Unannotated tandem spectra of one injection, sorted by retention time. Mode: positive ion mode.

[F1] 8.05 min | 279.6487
86.0906:29 93.0690:20 104.1063:100 116.9786:25 144.0643:19 146.9521:23 161.1347:27 163.0201:23 166.0628:23 167.0455:52 172.9548:19 181.0251:18 183.0165:19 198.9653:44 210.9730:22 216.9810:36 228.9791:42 240.0997:36 240.2646:20 244.1557:30 273.0050:21 275.7641:26

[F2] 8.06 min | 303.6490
88.0409:28 93.0429:32 104.1172:31 115.0576:25 118.9233:34 139.0329:39 161.0448:30 172.0102:25 184.0754:100 192.9820:31 216.9800:25 224.1021:35 228.9798:35 249.0266:28 254.9824:24 260.0348:25 265.0934:26 282.0562:26 284.0211:36 284.2147:25 285.1872:37 294.1107:29

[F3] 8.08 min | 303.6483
81.0710:100 98.9771:80 118.9179:61 119.0868:54 137.1324:51 151.0079:61 154.9347:71 168.1038:54 181.0149:46 190.9440:54 191.9876:61 193.0409:51 195.9801:68 204.0055:73 215.1656:51 229.1579:59 240.0976:68 249.0592:71 257.0063:71 261.1190:88 264.1336:90 267.1178:61

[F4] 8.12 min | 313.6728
124.9974:9 149.0553:10 154.9429:9 156.0921:9 165.0153:8 170.9374:8 181.0238:17 184.0755:29 185.0748:8 240.1018:97 256.0016:9 258.0440:14 258.1349:9 267.3276:11 275.0838:11 277.1542:34 277.1863:8 295.1950:15 296.2973:41 297.3031:24 304.6691:9 313.6689:100

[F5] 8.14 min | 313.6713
86.0959:27 93.0605:13 95.0272:11 118.9258:12 125.0006:20 131.0014:27 149.0628:13 154.9441:10 167.0135:10 181.0314:27 184.0748:51 213.9532:9 240.1023:38 246.9917:13 254.9846:18 256.0030:10 277.1596:18 279.0513:13 286.1644:10 290.0782:13 296.2955:27 313.6731:100

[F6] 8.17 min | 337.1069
151.0907:64 169.0163:44 172.0888:54 227.1296:44 228.9704:64 234.9420:59 240.9749:56 246.0098:49 248.0676:77 252.1642:69 262.9634:85 262.9879:51 263.0198:100 272.0866:92 296.9843:46 299.1637:46 304.1769:74 307.9430:64 314.2077:59 334.2423:87 335.1684:85 335.2317:64

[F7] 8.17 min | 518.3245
86.0954:8 104.1042:10 146.9803:39 184.0727:40 192.9565:7 208.0780:8 245.9328:7 295.0866:7 313.2766:31 314.2741:16 326.9720:8 335.2507:9 345.7381:7 364.2239:8 423.1797:7 433.2412:8 434.2349:8 459.2308:11 469.4450:9 470.7840:8 506.2424:7 518.3292:100

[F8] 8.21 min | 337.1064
131.0026:6 140.0401:7 141.1618:8 151.0677:10 151.1098:6 223.1552:8 228.9777:7 244.9935:9 246.9683:10 247.9991:13 263.0064:13 264.9523:7 273.2501:6 288.2351:5 293.1377:6 299.1725:9 299.2027:9 306.1642:9 313.1530:7 328.6627:8 335.2211:11 337.1048:100

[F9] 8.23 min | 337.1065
132.0045:6 149.0166:10 154.9388:17 175.1132:6 179.1108:12 184.9892:13 195.0025:12 203.0037:13 246.9947:7 249.1908:7 254.9895:9 262.9144:6 263.0004:16 265.2601:7 269.0746:10 305.6848:16 335.0990:11 335.2286:12 337.1091:100

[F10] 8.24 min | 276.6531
82.0753:67 83.0814:40 104.1065:43 111.0423:57 119.0858:57 130.0517:33 130.9724:57 158.0461:36 167.0420:57 169.0139:50 184.0689:100 198.9672:79 205.0635:55 211.9759:38 231.9454:64 256.0023:71 259.1220:79 266.1737:40 268.1507:76

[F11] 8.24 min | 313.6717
86.0981:6 104.1011:4 112.9927:5 124.9997:12 131.0006:4 154.9444:5 162.9463:11 167.0455:5 172.9555:4 184.0763:20 198.9714:7 216.9783:7 228.9800:9 254.9988:5 255.9977:4 258.0431:6 277.1586:12 286.1537:9 295.2021:7 298.1585:4 300.0379:8 313.6729:100

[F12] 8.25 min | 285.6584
104.1051:21 112.9883:23 118.9206:23 124.9961:42 136.9333:32 140.0617:14 162.9477:17 167.0464:23 172.9509:26 177.0641:16 180.9454:25 184.0727:100 199.9802:33 210.9514:15 228.0892:29 228.9744:18 239.9647:16 245.2673:14 257.9851:14 270.9448:16 276.8753:22 277.1541:70

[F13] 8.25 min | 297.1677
95.0856:45 109.1028:33 132.9667:28 143.1419:28 166.0174:36 166.9870:28 175.0408:29 193.0501:35 198.9374:35 232.9554:38 239.2361:41 243.1426:66 256.0084:100 258.0093:32 272.9763:34 274.0189:56 276.8573:30 277.1504:62 284.9890:35 286.1634:34 294.1415:76 294.1891:36

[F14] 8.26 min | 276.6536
85.1002:26 99.1141:24 118.9187:27 121.0646:26 124.9989:24 135.0724:27 153.9241:24 154.9387:27 162.0404:19 180.9628:31 184.0720:100 188.9204:19 207.8906:27 214.0473:27 216.9831:20 228.9706:31 240.1045:58 251.9788:19 256.9947:25 261.0279:22 267.8059:39 269.9736:28

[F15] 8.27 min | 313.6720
104.1078:5 118.9211:5 124.9988:7 149.0125:4 154.9412:4 158.0402:4 167.0454:10 172.9442:4 184.0724:19 199.9771:6 200.9653:4 210.9718:4 212.2363:6 238.0074:4 240.0982:15 254.9928:5 268.1483:5 277.1524:23 278.1589:4 286.1609:11 295.1708:5 313.6710:100

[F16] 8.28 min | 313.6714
85.0995:6 104.1106:13 118.9203:6 136.9292:4 154.9411:6 167.0222:4 167.0464:6 184.0717:14 198.9705:8 210.9716:4 216.9781:7 224.1053:6 240.0963:5 244.0191:5 256.0009:6 268.1307:5 276.8355:5 277.1539:42 286.1587:4 296.2760:4 305.1841:4 313.6719:100

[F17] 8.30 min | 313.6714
104.1053:6 109.1024:9 112.9934:8 131.0032:12 136.9317:13 139.0357:6 141.1265:6 149.0125:8 149.0675:12 160.0331:6 166.0626:8 167.0408:9 184.0735:28 212.2318:7 216.9892:7 228.9750:8 240.0958:5 277.0505:6 277.1555:41 285.1760:6 286.1620:37 313.6737:100

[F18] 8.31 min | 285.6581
109.1002:53 135.9218:38 140.1165:50 148.1212:100 151.1508:59 167.0448:47 167.1428:60 181.9690:57 184.0723:79 185.0821:59 210.9592:40 212.9995:33 215.0726:50 222.0238:34 228.9894:53 233.0569:41 240.0992:88 246.0522:34 268.2979:36 276.8942:43 277.1569:57 279.7232:34

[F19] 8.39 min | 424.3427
85.0270:11 86.0356:2 100.0471:1 116.0158:2 121.1039:2 133.0997:4 184.0760:4 241.1517:2 263.2257:2 281.1692:2 294.9695:1 312.2710:2 331.9336:2 337.9678:2 345.6562:1 352.2076:2 366.2726:2 371.1136:2 398.7657:2 422.2709:2 422.7448:2 424.3424:100

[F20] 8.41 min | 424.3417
83.0838:3 85.0276:21 115.0358:2 123.1126:3 151.1492:2 172.9521:2 184.0759:7 240.1399:2 258.9144:2 284.9756:3 302.0852:2 309.1999:2 310.0673:2 313.0075:2 347.7959:2 367.0482:2 368.1043:2 381.0278:2 383.1353:2 399.2558:3 422.1909:2 424.3428:100

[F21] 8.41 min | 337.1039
133.0642:4 139.0338:5 151.0102:6 169.0277:8 185.9179:5 192.0409:6 192.9281:5 203.9950:10 204.9332:7 211.9893:5 236.9685:8 244.0670:5 247.2265:7 258.0767:5 267.9905:6 273.0120:5 277.1569:10 277.2151:4 281.8957:6 335.1727:13 335.2209:16 337.1022:100

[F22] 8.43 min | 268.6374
121.0642:29 127.1136:29 130.9983:100 136.9332:38 140.0020:32 160.1095:37 163.1124:29 177.0152:78 184.0755:29 184.9417:41 193.1429:35 211.0564:29 212.1481:49 214.9442:32 216.9711:46 217.1916:29 238.2338:31 239.0461:43 241.1469:31 247.2495:41 249.2044:40 260.2780:41

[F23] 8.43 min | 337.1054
86.0972:8 107.0912:7 117.0719:7 131.0085:7 184.0700:6 209.1891:7 210.9659:7 215.9366:6 215.9942:7 230.0232:13 263.0039:8 269.9961:8 276.9873:8 281.0009:7 299.1452:9 300.1426:9 307.6777:8 317.0177:10 318.1572:7 319.0194:7 324.6636:8 337.1074:100

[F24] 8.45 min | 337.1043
108.0168:9 125.0203:12 142.9787:8 154.9402:10 164.9882:9 171.0145:8 173.0124:8 190.9643:7 191.8820:8 209.1523:7 210.9685:9 240.1006:8 269.9858:13 271.0031:18 285.0326:11 285.1463:7 294.0766:12 312.0309:13 332.0048:15 332.9742:9 335.1642:7 337.1049:100

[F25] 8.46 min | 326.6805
104.1066:29 121.1076:14 145.1035:15 154.9383:15 167.0201:15 167.0486:40 169.0465:14 184.0738:63 194.9592:15 199.1474:12 228.9842:18 240.2797:12 246.9921:15 265.1999:14 266.2661:13 281.1564:54 290.1611:100 292.2805:13 301.1763:29 314.0642:15 321.2230:15 326.6789:100

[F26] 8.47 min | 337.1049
93.0706:56 112.9915:51 121.1064:62 143.0563:60 152.0217:51 158.0251:44 184.0688:42 190.9398:49 194.0594:62 240.1115:44 261.1545:44 268.0669:71 268.1512:44 268.9827:69 279.2336:51 280.1378:42 289.1518:42 299.1547:75 313.1526:80 317.1602:100 326.6861:56 335.1158:47

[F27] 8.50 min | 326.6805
104.0999:22 105.1066:13 118.9189:15 127.0776:11 149.0117:20 183.9654:11 184.0426:12 184.0749:50 199.1621:18 205.1588:10 216.9805:10 217.9925:12 230.9911:12 233.0318:11 240.0969:23 254.9935:13 281.1606:38 290.1631:100 298.1286:12 301.1705:15 310.1734:24 326.6794:57

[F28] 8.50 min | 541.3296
81.0673:5 104.1067:50 146.9809:16 175.1292:6 184.0758:11 228.9833:5 339.2190:7 339.2912:16 409.7275:5 454.1356:4 456.9644:5 473.6704:6 485.2638:100 486.2722:22 504.3462:6 507.4883:4 511.7935:7 512.3105:5 522.3529:4 538.3461:5 539.3606:5 541.3297:87

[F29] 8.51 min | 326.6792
86.0933:42 104.1007:19 135.0167:29 149.0365:29 149.0949:34 154.9426:28 158.0282:22 163.0233:22 167.0262:40 184.0716:33 198.9671:34 216.9797:29 228.9751:26 240.1057:45 273.0085:25 280.8615:24 286.2354:21 287.9850:22 290.1600:100 301.1691:40 314.0607:22 326.6840:55

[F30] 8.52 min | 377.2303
86.0969:7 128.1152:4 135.1235:6 146.8747:6 154.1260:4 170.0918:4 173.1211:5 176.1630:6 180.1401:8 184.0418:7 184.0742:100 198.1496:5 203.1460:8 212.1098:4 228.1644:4 230.1245:6 257.2343:5 280.2172:8 281.1515:5 313.2796:4 323.1655:9 377.2323:59

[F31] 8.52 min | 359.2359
77.0363:9 109.0648:13 110.9133:10 118.9207:9 130.0516:19 142.0852:12 158.0168:9 162.0212:8 167.0286:10 167.0936:8 184.0837:8 195.9775:9 198.2220:20 203.0589:8 208.0977:13 239.1891:8 256.2300:19 264.8470:10 290.1658:17 342.2398:15 343.2560:11 359.2373:100

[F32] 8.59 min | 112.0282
82.0206:3 84.0134:4 88.0051:9 88.0242:5 93.0201:14 97.0110:4 97.0268:4 98.0032:5 99.0166:9 107.0127:3 109.0384:5 112.0296:100

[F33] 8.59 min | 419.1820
89.0428:7 133.1030:7 184.0753:35 199.0296:5 200.0424:5 216.9418:5 239.0215:5 272.0632:5 275.1307:5 313.2025:10 322.1423:6 325.1003:7 330.9776:6 352.2419:6 372.7546:7 374.1719:6 389.7620:11 396.2674:6 398.7679:10 399.2576:6 417.2620:22 419.1833:100

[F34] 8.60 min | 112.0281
78.9978:6 82.9790:11 88.0041:5 93.0206:18 97.0135:6 99.0195:33 106.0153:15 106.9612:3 107.0096:8 109.0199:11 110.0203:7 112.0283:100

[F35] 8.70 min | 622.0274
140.0912:3 165.0939:4 184.0717:21 204.9709:4 245.9343:8 287.9411:3 289.9481:4 294.9110:3 311.9514:3 333.9448:3 384.7188:3 391.9742:3 456.9857:3 475.9980:8 477.9930:8 540.0062:11 540.0453:4 540.2548:3 549.4883:3 558.0118:6 578.6407:3 622.0305:100

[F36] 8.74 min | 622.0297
184.0749:15 234.0148:2 245.9363:4 247.9297:6 249.8935:2 274.9283:3 283.0194:7 291.9378:3 329.9540:3 350.2426:2 405.2787:3 415.9744:2 446.6867:3 455.9940:4 475.9949:4 478.6705:2 540.0055:5 555.1644:3 558.0168:5 574.1931:3 619.3557:3 622.0281:100

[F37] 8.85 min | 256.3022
85.0999:11 131.0014:6 143.0742:11 149.0125:23 167.0206:15 184.0292:10 193.9772:9 198.1116:7 202.9985:16 210.9700:11 213.9729:7 223.0476:25 223.1438:7 224.9911:7 229.1884:9 232.9972:12 239.1406:9 243.1052:6 256.3014:100

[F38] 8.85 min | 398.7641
83.0782:9 86.0983:11 133.0661:15 135.0782:21 157.1023:9 163.0215:11 166.0585:9 184.0759:13 193.0834:10 198.9640:14 207.0977:10 254.9157:12 263.1258:21 319.1903:15 331.2159:16 332.2154:9 337.2045:100 338.2134:29 339.0082:9 347.7389:10 388.7126:9 397.2401:46

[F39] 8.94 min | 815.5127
169.0168:2 175.1036:1 177.1093:2 184.0746:5 199.0922:1 288.1543:1 308.0641:1 340.0943:1 373.8730:2 392.1923:2 478.2336:1 603.1994:2 694.5745:1 704.6196:1 723.2449:2 729.4094:3 730.4120:2 756.5863:1 811.5262:3 811.5639:7 812.5767:3 815.5120:100

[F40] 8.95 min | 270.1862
85.0631:6 85.1027:11 143.0733:6 171.1056:6 172.1101:9 173.0151:9 177.0085:6 186.1313:22 190.9673:8 196.9996:8 212.1036:5 212.1469:14 214.1596:40 215.1637:16 223.0974:7 228.9724:5 230.2413:5 246.9834:6 250.1358:7 251.2043:5 257.0743:8 270.1826:100

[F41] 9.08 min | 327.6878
84.0432:6 104.1058:7 118.9172:6 131.0543:5 136.9329:9 167.0497:7 168.0456:5 169.0677:5 181.1123:5 184.0789:10 210.9702:13 228.9796:10 246.9949:8 258.0515:10 282.1742:5 291.1671:20 299.6715:13 300.1725:8 302.1878:6 309.1717:5 314.0634:5 327.6869:100

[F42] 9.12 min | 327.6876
137.0170:19 143.0893:17 149.0117:26 154.9425:30 167.0433:16 174.0318:15 181.9672:20 184.0745:30 198.9736:16 226.0143:21 227.1448:20 228.9805:15 244.0270:16 255.0025:24 282.1638:33 291.1546:18 299.6751:43 300.1720:20 303.0431:15 311.2001:15 318.6718:20 327.6840:100

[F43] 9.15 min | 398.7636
86.0972:9 95.0835:8 109.0285:8 129.0940:9 130.0458:8 158.8327:7 184.0761:15 217.0752:8 237.0803:7 263.1277:12 288.2458:8 314.2084:11 317.1852:7 331.2132:28 337.0980:7 337.2053:100 339.2350:11 355.2185:11 392.2613:7 397.1918:13 397.2476:8 398.7610:46

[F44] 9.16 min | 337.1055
104.1061:21 125.0129:9 125.1292:10 135.0072:10 151.0879:12 167.0234:9 175.0096:10 188.0342:10 211.0066:9 232.9943:11 241.9660:9 261.1095:15 274.0117:9 282.9544:9 305.0480:9 308.9721:9 315.6786:11 318.2948:8 326.6707:8 334.0101:11 335.2637:15 337.1070:100

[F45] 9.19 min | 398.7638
86.0901:8 111.0954:8 133.0635:10 155.0067:10 166.0618:11 184.0749:17 224.1094:11 258.0291:18 258.1387:9 319.1971:15 323.7312:9 328.0413:10 329.8776:9 331.2244:16 337.2055:100 338.2145:16 355.2114:9 358.7198:13 384.0396:9 396.2413:9 397.2347:19 398.7640:43

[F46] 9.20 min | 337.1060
127.0853:8 130.9991:9 147.1180:10 149.0186:12 156.0557:10 176.0926:19 178.0858:10 178.1234:6 183.0746:11 184.0819:6 205.0412:7 244.9960:6 255.0738:7 263.0057:13 266.9510:10 296.6836:13 297.9297:6 314.0399:6 317.6650:9 319.2796:8 325.1786:7 337.1056:100

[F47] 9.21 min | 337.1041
161.1394:13 185.0447:7 195.1221:8 197.8620:6 210.1463:8 228.9733:7 238.9668:8 245.0739:6 264.2421:10 269.9476:13 280.1141:7 296.1798:9 307.1516:9 317.6690:12 319.2499:10 334.9630:7 335.1949:11 335.2205:8 335.2531:8 337.1076:100

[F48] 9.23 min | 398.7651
122.0252:18 137.0335:25 184.0685:43 208.1007:21 250.1121:18 262.1433:17 308.9243:18 313.1979:27 320.2004:30 331.2203:34 335.1862:16 337.2074:100 338.2091:42 339.2132:19 341.1140:21 349.2353:21 355.2101:25 356.2154:18 360.2315:17 367.1342:18 397.0407:31 398.7627:86

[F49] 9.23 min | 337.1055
85.1004:5 111.0783:5 149.0117:12 179.0697:6 197.0169:9 210.9440:4 223.0081:6 233.0725:9 239.1256:7 245.2277:5 261.9645:8 263.2343:7 265.0401:7 267.0368:5 287.9069:7 292.8270:8 294.2141:5 299.6769:5 322.1219:8 330.0243:5 334.7732:8 337.1078:100

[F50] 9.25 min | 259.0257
97.0598:24 113.1350:27 130.0291:24 131.0075:31 147.0001:28 149.0078:28 150.0128:20 167.0212:13 184.9934:100 186.9902:31 188.0928:30 221.0339:19 223.0492:49 231.9348:21 243.0527:21 247.1190:33 259.0245:98

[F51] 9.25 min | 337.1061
79.0537:11 110.1041:11 111.1165:13 163.1498:12 166.9823:10 195.0204:8 195.0625:8 197.0411:7 263.0035:23 273.0185:10 289.1728:10 293.0159:9 307.0375:12 308.8603:10 316.8503:11 321.8674:10 335.1906:7 337.1075:100

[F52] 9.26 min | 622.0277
125.0003:12 125.9919:7 163.0218:5 184.0704:36 229.9774:4 232.9216:6 245.9402:5 269.9356:8 290.9243:5 331.9598:4 342.3066:5 373.0352:4 398.7647:6 415.9765:4 477.9835:9 480.3487:4 524.5660:5 540.0007:4 558.0201:4 619.3892:5 620.3837:5 622.0283:100

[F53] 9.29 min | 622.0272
124.9998:5 184.0759:10 285.9467:4 287.9513:3 314.1394:3 331.9544:4 342.3228:3 353.9675:4 393.9683:5 413.9827:6 415.9720:6 417.6818:5 438.9020:4 475.9964:5 477.9961:7 497.7197:4 515.2120:4 540.0010:5 619.3652:4 619.4396:4 619.8572:4 622.0284:100

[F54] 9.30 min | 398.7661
163.0146:14 181.0329:11 215.0577:10 228.9802:14 240.0424:10 242.0731:10 258.1257:14 261.2260:10 287.9780:15 309.3421:19 313.1942:14 319.1943:10 323.3411:15 331.2165:36 337.2084:100 338.2054:26 351.1201:12 355.2229:20 396.4188:10 396.9128:12 397.2400:10 398.7645:31

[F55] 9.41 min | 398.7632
123.1193:10 125.0051:11 131.0457:11 143.0105:11 163.0175:15 179.0726:10 184.0756:13 229.7986:12 268.0912:12 313.2149:13 319.2040:36 328.7242:10 331.2170:11 337.1648:15 337.2031:100 338.2076:33 339.2169:15 352.8427:11 355.2202:29 378.0088:11 381.2553:10 398.7651:53

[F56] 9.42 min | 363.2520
88.0384:6 118.9186:6 188.9595:5 196.9223:7 201.0060:6 226.1328:4 233.0537:6 256.9266:9 262.1101:8 270.0102:5 296.9277:4 305.2452:6 315.2539:7 316.9172:5 343.2540:6 345.0089:8 363.2527:100

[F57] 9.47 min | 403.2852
131.0860:16 133.1040:23 141.0673:13 149.1337:14 163.1180:17 175.1582:22 192.1464:15 197.9392:15 203.1265:17 211.1566:14 225.1567:17 252.9323:21 255.1778:13 277.2172:15 279.1659:13 312.2420:29 367.1931:23 368.2164:14 385.2725:20 401.2780:27 401.3195:25 403.2802:100

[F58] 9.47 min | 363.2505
129.0536:10 149.0122:9 174.0171:6 227.0635:9 232.9744:14 247.1266:8 258.8586:5 277.9906:10 278.9157:8 297.2728:10 302.1430:8 316.9744:13 330.8648:6 331.6592:10 335.2899:10 344.2790:7 354.0427:6 361.1715:13 363.2487:100

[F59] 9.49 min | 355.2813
88.0384:5 113.0811:4 117.0819:8 135.0853:5 147.0843:9 148.0068:5 157.0547:6 167.1256:5 172.0490:11 184.9472:7 266.0727:5 273.2305:9 315.3011:6 316.2999:4 327.9490:5 331.2191:6 331.3081:13 336.2402:6 340.2242:6 350.3052:5 352.3653:5 355.2824:100

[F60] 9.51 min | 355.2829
75.0232:9 83.0850:20 96.0158:10 123.0136:10 124.0837:11 131.0903:9 135.0031:8 151.1420:9 184.9479:10 186.9460:13 230.1397:10 239.9996:9 312.2836:15 315.1946:10 321.0967:10 325.1742:9 331.1880:8 331.3025:31 332.7139:10 338.3886:9 353.2303:9 355.2812:100

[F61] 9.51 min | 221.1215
95.0827:8 117.0691:21 119.0862:13 121.0988:13 130.9943:16 135.0400:8 149.0134:23 149.0684:16 152.0658:14 163.0772:12 165.0623:13 184.0158:10 196.9899:17 204.9359:11 221.1232:100

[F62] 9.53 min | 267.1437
79.0546:7 112.9886:8 117.0769:8 131.0035:20 131.0885:8 134.9965:6 137.1318:5 149.0145:13 155.1694:8 156.0694:11 156.9235:11 184.9491:7 185.1282:6 206.1403:7 210.9931:7 212.1234:7 212.1528:11 221.1220:100 224.1482:9 226.1255:9 243.0933:5 263.0948:6

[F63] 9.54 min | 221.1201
79.0526:13 92.0364:9 93.0685:8 109.0906:7 119.0000:5 130.9946:4 137.0142:5 147.0979:7 149.0153:18 149.0821:10 150.0655:8 156.0627:6 163.0696:7 167.0200:18 175.1015:9 178.9962:6 181.0410:10 197.0103:5 210.0551:6 210.2309:3 215.0615:8 221.1225:100

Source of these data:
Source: Mus musculus
Mass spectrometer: Bruker impact HD (Q-TOF)
Preparation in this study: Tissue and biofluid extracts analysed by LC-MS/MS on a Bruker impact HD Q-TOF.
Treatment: saline (vehicle control)
Time: embryonic day 17.5
Material: fetal liver
Title: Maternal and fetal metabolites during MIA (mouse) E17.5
